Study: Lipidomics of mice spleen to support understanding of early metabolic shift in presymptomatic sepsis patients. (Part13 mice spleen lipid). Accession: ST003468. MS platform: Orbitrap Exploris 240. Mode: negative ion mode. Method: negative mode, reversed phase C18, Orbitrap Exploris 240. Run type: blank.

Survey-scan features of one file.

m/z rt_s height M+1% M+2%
606.038 85 3.8e5 46 34
341.049 85 3.4e5 - -
589.976 85 2.0e5 42 -
623.954 85 1.1e5 27 40
621.957 85 8.1e4 47 -
645.992 85 6.6e4 46 -
621.092 85 6.5e4 - -
594.014 85 6.1e4 - -
434.872 86 1.8e5 - -
346.018 86 1.0e5 - -
608.987 86 6.9e4 - -
229.874 87 1.9e5 - -
207.976 87 1.7e5 - -
485.338 89 3.8e5 27 -
228.960 91 1.1e5 - -
489.829 92 9.8e4 - -
681.296 94 1.6e5 37 -
619.787 95 6.6e4 - -
339.916 98 6.8e4 - -
681.096 99 6.3e4 56 38
700.021 99 5.8e4 51 57
219.175 99 2.6e5 16 -
254.957 102 1.0e5 - -
473.074 108 6.7e4 - -
651.104 121 1.1e6 52 39
659.999 121 5.9e5 50 97
670.028 121 5.8e5 49 59
663.994 121 2.2e5 39 20
680.057 121 1.7e5 46 34
697.973 121 1.0e5 45 53
695.976 121 9.0e4 70 -
255.770 121 8.8e4 - -
204.974 126 1.9e5 - -
482.811 127 7.4e4 - -
454.134 130 2.6e5 22 66
492.108 131 2.9e5 24 -
490.111 131 2.3e5 20 -
313.054 142 5.9e4 - -
607.060 144 9.4e4 43 -
234.761 146 1.5e5 - -
236.759 158 6.6e4 - -
257.768 158 6.0e4 - -
253.773 175 6.3e4 - -
725.122 176 7.0e5 66 45
736.016 176 5.3e5 53 39
734.018 176 4.8e5 56 -
744.047 176 4.0e5 52 69
771.992 176 9.2e4 53 59
754.075 176 9.0e4 71 51
769.995 176 7.6e4 66 -
482.166 181 7.3e4 31 52
384.161 182 6.8e4 - -
420.068 182 1.3e5 24 -
416.074 183 4.4e5 21 88
320.886 183 1.1e5 - -
426.103 183 1.0e5 - -
494.245 188 9.1e4 - -
522.137 189 1.1e5 - -
482.166 190 4.0e5 25 71
518.142 190 3.9e5 32 104
206.973 191 3.8e6 - -
249.978 191 6.1e5 7 -
215.868 191 5.8e5 - -
221.025 191 4.8e5 - -
225.897 191 4.5e5 - -
239.949 191 4.2e5 - -
352.853 191 3.9e5 - -
231.932 191 1.9e5 - -
227.894 191 1.4e5 - -
241.946 191 1.3e5 - -
361.889 191 1.2e5 - -
482.812 191 1.2e5 - -
205.988 191 1.1e5 - -
239.903 191 1.1e5 - -
420.841 191 1.0e5 - -
225.798 191 1.0e5 - -
212.911 191 9.8e4 - -
307.936 191 8.0e4 - -
274.960 191 7.4e4 - -
297.908 191 7.2e4 - -
293.884 191 6.8e4 - -
262.858 191 6.7e4 - -
522.195 191 6.7e4 44 -
377.273 198 6.8e4 - -
681.078 203 2.3e5 53 32
689.974 203 1.9e5 52 83
700.002 203 1.1e5 61 77
693.969 203 7.0e4 38 -
212.911 224 9.5e4 - -
846.011 225 1.3e5 73 64
808.037 226 7.3e5 66 94
799.141 226 6.4e5 72 55
818.065 226 4.1e5 76 84
812.032 226 3.8e5 41 22
729.177 226 1.6e5 53 49
828.095 226 1.3e5 48 50
844.013 226 1.1e5 83 -
831.044 226 7.1e4 62 92
412.192 242 6.0e4 - -
444.105 242 4.4e5 23 98
